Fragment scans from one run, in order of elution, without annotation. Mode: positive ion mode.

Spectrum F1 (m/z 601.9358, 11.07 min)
{"mz_array": [133.0871,171.1384,271.2609,321.3247,322.3299,347.2078,403.2206,457.3185,519.3077], "intensity_array": [100.0,51.9,53.8,76.4,61.5,76.0,70.2,56.2,59.6]}

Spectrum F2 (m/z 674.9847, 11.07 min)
{"mz_array": [103.0761,133.0848,147.1041,169.1938,183.2129,191.1298,257.2481,293.2159,317.1979,329.3002,375.2289,413.2799,417.2466,671.4775,671.9637,672.4592], "intensity_array": [29.7,64.3,32.6,49.3,30.6,33.4,35.1,36.3,44.2,36.5,50.1,30.0,43.6,34.6,100.0,36.5]}

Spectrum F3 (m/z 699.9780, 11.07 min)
{"mz_array": [133.0886,147.0974,161.1145,177.1087,183.2103,375.2283,698.1323,698.4608,699.9788], "intensity_array": [5.0,4.3,3.7,8.2,3.6,4.3,6.0,4.3,100.0]}

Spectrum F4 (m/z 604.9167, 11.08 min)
{"mz_array": [103.0758,147.0997,177.1107,282.2806,303.1694,321.3243,461.2691,602.6029,604.9166], "intensity_array": [6.1,7.9,8.4,5.8,6.3,7.6,7.8,19.6,100.0]}

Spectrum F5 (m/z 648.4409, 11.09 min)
{"mz_array": [133.0855,147.1006,183.2111,191.1299,317.1873,347.2045,361.2176,375.2397,391.2285,645.4361,648.4408], "intensity_array": [5.3,4.8,4.0,6.4,4.4,4.1,6.6,3.7,3.8,6.7,100.0]}

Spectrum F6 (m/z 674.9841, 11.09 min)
{"mz_array": [133.0870,169.1927,177.1095,183.2088,191.1264,213.1022,257.2447,347.2019,361.2097], "intensity_array": [93.9,60.9,54.8,85.3,99.5,54.8,56.8,67.0,100.0]}

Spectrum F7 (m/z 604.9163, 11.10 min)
{"mz_array": [133.0878,147.1057,171.1392,178.1178,183.2111,282.2770,347.2018,601.3723,601.4603,602.6012,604.9155], "intensity_array": [9.8,7.2,4.5,4.5,5.5,4.9,6.1,5.7,4.4,16.4,100.0]}

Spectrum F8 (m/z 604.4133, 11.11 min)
{"mz_array": [133.0830,183.2148,213.2165,227.2329,295.3071,347.2090,601.0576,602.5953,604.4125], "intensity_array": [5.3,4.6,3.7,4.1,8.1,3.6,5.9,18.2,100.0]}

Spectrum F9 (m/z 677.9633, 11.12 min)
{"mz_array": [133.0871,169.1948,173.1031,177.1114,213.1144,303.1763,347.1952,361.2158,405.2508,461.2718,677.9620], "intensity_array": [8.7,5.5,3.9,4.9,5.0,4.0,5.9,4.1,6.0,6.6,100.0]}

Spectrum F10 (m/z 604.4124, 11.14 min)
{"mz_array": [133.0833,147.1034,295.3122,321.3193,417.2440,419.2632,601.4634,602.5966,604.4147], "intensity_array": [6.4,5.4,11.0,6.7,6.7,4.2,4.6,17.7,100.0]}

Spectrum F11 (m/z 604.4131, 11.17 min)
{"mz_array": [133.0865,169.1916,191.1306,213.1084,321.3263,601.4050,602.5961,604.4134], "intensity_array": [5.4,3.4,3.2,3.3,4.6,4.3,18.5,100.0]}

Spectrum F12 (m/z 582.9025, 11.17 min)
{"mz_array": [131.1086,133.0862,171.1389,177.1123,361.2066,555.4183,582.8995], "intensity_array": [8.1,9.3,13.3,9.5,9.4,10.1,100.0]}

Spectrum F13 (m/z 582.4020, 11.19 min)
{"mz_array": [133.0851,171.1396,177.1148,191.1279,417.2495,582.4008], "intensity_array": [5.1,8.1,5.2,4.8,5.6,100.0]}

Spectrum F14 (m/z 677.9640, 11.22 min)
{"mz_array": [103.0763,133.0873,147.1048,177.1106,213.2146,227.2386,331.2044,361.2131,375.2315,461.2689,677.9631], "intensity_array": [4.2,5.9,3.2,4.4,3.2,6.0,4.0,4.9,3.4,3.4,100.0]}

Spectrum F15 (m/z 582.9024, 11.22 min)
{"mz_array": [133.0858,147.0995,303.1769,582.9035], "intensity_array": [6.8,12.2,8.1,100.0]}

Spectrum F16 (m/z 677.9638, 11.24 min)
{"mz_array": [133.0860,147.1043,177.1119,183.2095,191.1258,199.0979,271.2617,285.2745,347.2026,375.2350,471.3126,475.2777,677.9639], "intensity_array": [5.1,5.8,6.9,6.0,6.0,7.2,7.6,7.2,3.9,4.3,5.3,4.7,100.0]}

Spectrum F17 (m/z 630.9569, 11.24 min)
{"mz_array": [133.0843,147.1044,151.0813,169.1969,191.1250,271.2643,303.1754,361.2234,461.2635,623.3958,627.4144], "intensity_array": [81.2,71.4,81.2,54.0,71.9,100.0,50.9,58.1,62.9,50.0,46.9]}

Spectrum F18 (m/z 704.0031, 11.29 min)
{"mz_array": [133.0864,161.1165,271.2622,316.2900,361.2174,700.9724], "intensity_array": [63.5,58.9,100.0,55.2,58.9,58.9]}

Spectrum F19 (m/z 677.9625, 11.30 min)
{"mz_array": [113.1313,147.1003,177.1150,191.1240,271.2615,405.2401,417.2421,427.2940,677.9632], "intensity_array": [4.6,5.1,4.2,4.9,5.5,4.2,5.7,3.6,100.0]}

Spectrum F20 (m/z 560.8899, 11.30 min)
{"mz_array": [560.3889,560.8886], "intensity_array": [100.0,58.3]}

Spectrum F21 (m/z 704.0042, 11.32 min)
{"mz_array": [133.0866,169.1942,183.2097,191.1242,205.1435,271.2574,303.1761,315.2863,329.3022,405.2497,505.2977,700.4749], "intensity_array": [60.0,41.8,76.3,48.1,57.0,69.6,42.2,45.6,41.5,41.5,55.9,100.0]}

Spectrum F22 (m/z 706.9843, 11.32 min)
{"mz_array": [103.0796,147.1028,191.1261,706.9833], "intensity_array": [7.7,7.0,5.1,100.0]}

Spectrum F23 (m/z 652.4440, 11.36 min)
{"mz_array": [177.1113,205.1452,227.2359,249.1864,315.2291,347.2004,361.2188,375.2289,519.3210,648.9566,649.4320,649.7484,649.9396,650.0939,650.4139], "intensity_array": [80.0,65.9,52.2,68.8,51.7,66.8,70.3,53.7,54.6,69.8,100.0,54.2,72.2,81.0,68.8]}

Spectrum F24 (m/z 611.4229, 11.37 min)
{"mz_array": [133.0821,147.0997,213.1005,405.2375,471.3289,498.3821,611.4209], "intensity_array": [7.0,4.3,4.4,4.0,4.4,4.6,100.0]}

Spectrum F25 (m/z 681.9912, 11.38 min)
{"mz_array": [133.0877,147.0994,169.1952,177.1147,183.2104,191.1280,205.1377,242.1871,257.2478,271.1505,271.2042,271.2631,315.2823,317.1909,359.2047,361.2211,375.2319,431.2688,678.4662,678.9632], "intensity_array": [100.0,43.8,48.9,41.3,38.8,80.8,56.2,39.5,54.0,40.9,59.8,50.7,56.5,48.9,59.4,59.4,44.6,50.0,45.7,56.9]}

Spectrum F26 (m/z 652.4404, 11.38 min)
{"mz_array": [127.1505,133.0872,147.1001,177.1102,183.2109,205.1429,213.2181,271.2588,285.2797,331.2046,347.2014,417.2364,475.2867,649.4426,649.7568,650.0882], "intensity_array": [57.8,49.8,100.0,48.5,66.9,46.4,43.9,67.4,91.2,79.9,45.2,48.5,52.7,51.5,79.5,53.6]}

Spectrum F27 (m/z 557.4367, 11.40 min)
{"mz_array": [551.3490,557.4373], "intensity_array": [1.4,100.0]}

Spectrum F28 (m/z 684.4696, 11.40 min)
{"mz_array": [103.0768,133.0849,147.1016,177.1091,183.2123,191.1284,213.2183,347.2046,684.4701], "intensity_array": [3.3,4.7,2.9,3.0,2.8,5.4,3.1,3.4,100.0]}

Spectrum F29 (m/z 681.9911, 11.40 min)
{"mz_array": [103.0801,113.1340,133.0836,147.1018,161.1165,191.1273,213.1171,227.2361,271.2059,271.2615,317.1940,345.1886,347.2009,361.2167,387.2345,609.3765,678.4648], "intensity_array": [78.5,49.5,70.6,67.8,53.3,100.0,79.4,53.8,51.4,61.7,50.0,69.6,51.9,60.7,53.3,55.1,80.9]}

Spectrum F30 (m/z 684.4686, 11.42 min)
{"mz_array": [97.1036,147.1039,177.1147,191.1290,271.2592,315.2842,403.2233,417.2520,684.4691], "intensity_array": [3.3,3.7,3.8,3.9,3.7,3.8,4.2,3.0,100.0]}

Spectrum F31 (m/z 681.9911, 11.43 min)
{"mz_array": [127.1469,133.0854,147.0992,177.1101,183.2081,191.1270,235.1608,271.2618,359.2011,361.2150,413.2898,417.2443,475.3001,563.3266,577.3580,657.4708,678.4565,678.9672], "intensity_array": [65.5,53.2,55.2,69.5,52.2,85.7,87.7,90.6,55.2,69.5,55.2,100.0,81.8,65.5,52.2,79.8,61.1,67.5]}

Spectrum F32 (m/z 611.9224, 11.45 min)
{"mz_array": [133.0850,610.0712,611.9207], "intensity_array": [5.2,4.6,100.0]}

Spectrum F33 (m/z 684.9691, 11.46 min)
{"mz_array": [103.0765,177.1116,278.7195,403.2313,684.9699], "intensity_array": [4.6,5.6,4.6,5.2,100.0]}

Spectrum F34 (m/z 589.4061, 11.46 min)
{"mz_array": [133.0857,589.4073], "intensity_array": [5.5,100.0]}

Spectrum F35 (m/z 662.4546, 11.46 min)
{"mz_array": [133.0851,147.1008,177.1118,213.1091,303.1740,336.2061,417.2447,519.3093,659.1096,659.4289,662.4547], "intensity_array": [10.5,9.1,6.8,5.1,4.8,5.3,5.0,5.3,5.6,5.3,100.0]}

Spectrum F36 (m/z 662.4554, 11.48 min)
{"mz_array": [133.0875,147.1013,161.1118,191.1280,227.2344,315.2896,336.2042,344.2571,659.1075,662.4554], "intensity_array": [6.2,9.1,3.5,3.8,3.5,3.8,5.7,4.2,3.7,100.0]}

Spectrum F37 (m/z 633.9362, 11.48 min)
{"mz_array": [129.0869,133.0889,285.2786,317.1869,330.3089,361.2189,633.9365], "intensity_array": [4.1,6.1,5.1,4.9,4.1,5.5,100.0]}

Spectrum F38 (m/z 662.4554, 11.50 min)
{"mz_array": [133.0870,183.2075,205.1413,271.2604,403.2351,659.4266,659.4967,662.4571], "intensity_array": [10.0,3.9,3.7,4.0,4.0,3.9,4.7,100.0]}

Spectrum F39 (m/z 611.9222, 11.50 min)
{"mz_array": [133.0848,610.0661,610.4086,611.9224], "intensity_array": [6.2,12.3,9.4,100.0]}

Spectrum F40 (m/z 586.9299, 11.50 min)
{"mz_array": [133.0874,147.0981,361.2150,375.2284], "intensity_array": [100.0,91.0,68.6,86.5]}

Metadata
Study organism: Homo sapiens
MS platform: maXis
Material: child mattress dust
Health: no asthma
Title: Mattress Dust
